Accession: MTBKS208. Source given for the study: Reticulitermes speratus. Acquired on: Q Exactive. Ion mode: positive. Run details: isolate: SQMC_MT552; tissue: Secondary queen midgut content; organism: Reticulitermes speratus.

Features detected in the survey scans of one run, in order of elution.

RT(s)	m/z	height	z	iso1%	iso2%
1446	702.5362	2.2e4	-	-	-
1446	228.9785	2.2e4	-	-	-
1447	477.4417	6.8e4	1	38	-
1447	401.7638	2.1e4	-	-	-
1450	447.2305	2.3e4	-	-	-
1452	311.0132	2.4e4	-	-	-
1454	565.3888	3.4e4	-	-	-
1455	582.4157	9.4e4	1	42	-
1455	414.3578	4.0e4	-	-	-
1455	386.2537	2.8e4	-	-	-
1455	254.0311	2.8e4	-	-	-
1455	587.3712	2.2e4	-	-	-
1457	254.2115	1.1e5	1	22	-
1457	595.5047	5.1e4	1	36	-
1457	772.6148	4.7e4	1	48	-
1457	299.2580	3.6e4	-	-	-
1457	726.4497	3.5e4	-	-	-
1457	226.2166	3.0e4	-	-	-
1457	512.3305	2.5e4	-	-	-
1457	315.2530	2.4e4	-	-	-
1457	371.9790	2.1e4	-	-	-
1459	533.8425	4.7e4	-	-	-
1459	239.2005	3.6e4	-	-	-
1459	326.2952	3.4e4	-	-	-
1459	676.2979	2.6e4	-	-	-
1459	278.2091	2.4e4	-	-	-
1459	828.5172	2.3e4	-	-	-
1459	603.3451	2.1e4	-	-	-
1462	395.2768	2.2e4	-	-	-
1465	443.2559	3.0e4	-	-	-
1465	427.2818	2.6e4	-	-	-
1465	555.3536	2.4e4	-	-	-
1467	405.2999	9.4e4	1	40	-
1471	283.2254	2.3e4	-	-	-
1472	728.5885	4.5e4	1	43	-
1474	531.4500	1.0e5	1	30	-
1474	236.9081	4.6e4	-	-	-
1474	526.4106	3.7e4	-	-	-
1475	547.4237	8.6e4	1	36	-
1475	710.4551	5.5e4	-	-	-
1477	240.9302	2.7e4	-	-	-
1477	379.0975	2.6e4	-	-	-
1477	304.3027	2.4e4	-	-	-
1479	519.4889	3.8e4	-	-	-
1479	304.1891	2.3e4	-	-	-
1480	450.3943	4.5e4	-	-	-
1480	711.4579	2.2e4	-	-	-
1482	784.4908	2.3e4	-	-	-
1485	684.5632	4.1e4	-	-	-
1485	364.9865	2.9e4	-	-	-
1485	251.2005	2.8e4	-	-	-
1485	452.8726	2.3e4	-	-	-
1487	441.8885	2.3e4	-	-	-
1490	492.4412	3.0e4	-	-	-
1490	322.8683	3.0e4	-	-	-
1490	513.8427	2.5e4	-	-	-
1492	447.2307	2.4e4	-	-	-
1492	318.2274	2.1e4	-	-	-
1493	526.4313	2.7e4	-	-	-
1495	490.3177	4.0e4	-	-	-
1495	687.2024	2.5e4	-	-	-
1496	726.4495	3.8e4	-	-	-
1496	482.4053	2.7e4	-	-	-
1498	383.3520	6.2e4	-	-	-
1498	336.3261	5.7e4	1	32	-
1498	533.8427	3.1e4	-	-	-
1498	378.9778	2.3e4	-	-	-
1498	300.0241	2.3e4	-	-	-
1502	335.0326	4.3e4	-	-	-
1502	640.5363	4.1e4	-	-	-
1504	659.2684	7.7e4	1	37	-
1504	621.3105	6.7e4	1	39	-
1504	643.2927	2.7e4	-	-	-
1504	387.9518	2.2e4	-	-	-
1505	365.8666	2.5e4	-	-	-
1507	304.3061	2.4e4	-	-	-
1509	400.3786	4.2e4	-	-	-
1509	676.2975	2.6e4	-	-	-
1509	565.3630	2.2e4	-	-	-
1509	228.9785	2.1e4	-	-	-
1510	265.1381	4.9e4	-	-	-
1510	698.5206	3.7e4	1	52	-
1510	434.8534	2.5e4	-	-	-
1510	346.9842	2.3e4	-	-	-
1510	702.5365	2.1e4	-	-	-
1512	429.3729	5.2e4	1	36	-
1513	400.4150	2.6e4	-	-	-
1513	288.9930	2.1e4	-	-	-
1515	342.2638	2.3e4	-	-	-
1515	450.8268	2.2e4	-	-	-
1517	382.8389	2.1e4	-	-	-
1518	246.1700	2.1e4	-	-	-
1520	596.5096	3.9e4	-	-	-
1520	477.4416	2.8e4	-	-	-
1521	513.8426	2.3e4	-	-	-
1521	653.4154	2.3e4	-	-	-
1526	321.2060	2.4e4	-	-	-
1528	731.3842	1.0e5	1	52	-
1528	533.3404	8.1e4	-	-	-
1528	715.4104	7.8e4	1	47	-
1528	473.2817	5.0e4	-	-	-
1528	350.3416	3.7e4	-	-	-
1529	712.4341	7.1e4	1	44	-
1529	675.4176	6.5e4	1	68	-
1529	445.1200	4.5e4	-	-	-
1529	433.2145	2.9e4	-	-	-
1529	255.2317	2.5e4	-	-	-
1531	380.9486	3.4e4	-	-	-
1531	565.3629	3.2e4	-	-	-
1531	318.2275	2.5e4	-	-	-
1533	450.3585	2.3e4	-	-	-
1533	251.0468	2.2e4	-	-	-
1533	345.1314	2.2e4	-	-	-
1535	251.1277	3.2e4	-	-	-
1535	264.9608	2.6e4	-	-	-
1535	372.8831	2.6e4	-	-	-
1535	237.1120	2.2e4	-	-	-
1537	691.4130	4.4e4	-	-	-
1537	552.4838	3.4e4	-	-	-
1537	234.9565	2.2e4	-	-	-
1537	334.9596	2.1e4	-	-	-
1538	478.4258	1.0e5	1	40	-
1538	516.4262	9.8e4	-	-	-
1538	403.2036	8.3e4	-	-	-
1538	458.1617	5.6e4	-	-	-
1538	304.2300	4.2e4	-	-	-
1538	244.1907	3.4e4	-	-	-
1538	512.3308	2.7e4	-	-	-
1538	318.1532	2.4e4	-	-	-
1538	274.2740	2.4e4	-	-	-
1541	423.2517	7.4e4	1	36	58
1541	480.3010	5.7e4	-	-	-
1541	456.3263	4.0e4	-	-	-
1541	421.2513	3.8e4	-	-	-
1541	278.1597	2.3e4	-	-	-
1543	438.3791	2.8e4	-	-	-
1543	483.2877	2.7e4	-	-	-
1543	392.9937	2.4e4	-	-	-
1545	285.2061	3.9e4	-	-	-
1545	657.5133	2.2e4	-	-	-
1549	224.9563	5.0e4	-	-	-
1549	302.9336	4.9e4	-	-	-
1550	573.9000	1.2e5	-	-	-
1550	656.5101	9.3e4	-	-	-
1550	330.9661	8.0e4	-	-	-
1553	558.2691	1.2e5	-	-	-
1553	414.2698	1.1e5	-	-	-
1553	565.3036	1.1e5	-	-	-
1553	279.0934	1.1e5	-	-	-
1553	564.3590	1.1e5	-	-	-
1553	254.2479	8.8e4	-	-	-
1553	295.9564	8.8e4	-	-	-
1553	268.2635	8.7e4	-	-	-
1553	574.2440	8.7e4	-	-	-
1553	357.9271	5.6e4	-	-	-
1553	266.9384	5.6e4	-	-	-
1553	241.2037	4.2e4	-	-	-
1554	463.3208	1.3e5	-	-	-
1554	423.2751	1.2e5	-	-	-
1554	511.8298	1.2e5	-	-	-
1554	685.2044	1.1e5	-	-	-
1554	500.4252	1.1e5	-	-	-
1554	384.3474	9.4e4	-	-	-
1554	401.2622	9.0e4	-	-	-
1554	487.2881	7.4e4	-	-	-
1554	223.0964	6.6e4	-	-	-
1554	240.2322	5.9e4	-	-	-
1554	285.9690	5.3e4	-	-	-
1554	357.2998	5.0e4	-	-	-
1556	714.5518	9.2e4	-	-	-
1556	259.9658	6.1e4	-	-	-
1556	251.0371	3.8e4	-	-	-
1558	533.3407	1.0e5	-	-	-
1558	287.0738	5.9e4	-	-	-
1560	458.1617	4.7e4	-	-	-
1562	255.2317	3.1e4	-	-	-
1562	373.9008	2.9e4	-	-	-
1564	425.9142	3.1e4	-	-	-
1564	304.1759	2.9e4	-	-	-
1564	378.9780	2.2e4	-	-	-
1566	325.2920	4.7e4	-	-	-
1566	339.9040	3.6e4	-	-	-
1566	304.1912	2.2e4	-	-	-
1566	313.1433	2.2e4	-	-	-
1568	465.3772	4.0e4	-	-	-
1568	459.2697	3.1e4	-	-	-
1568	510.3278	2.2e4	-	-	-
1568	247.1047	2.2e4	-	-	-
1569	659.2711	2.1e4	-	-	-
1571	342.9624	3.0e4	-	-	-
1572	704.4583	2.8e4	-	-	-
1572	676.2983	2.4e4	-	-	-
1573	336.0082	4.5e4	-	-	-
1573	715.5553	3.7e4	1	44	-
1573	735.4807	3.3e4	-	-	-
1575	532.4341	5.5e4	-	-	-
1575	270.2793	2.2e4	-	-	-
1577	703.4545	5.3e4	-	-	-
1577	548.4080	4.2e4	-	-	-
1577	464.4311	2.9e4	-	-	-
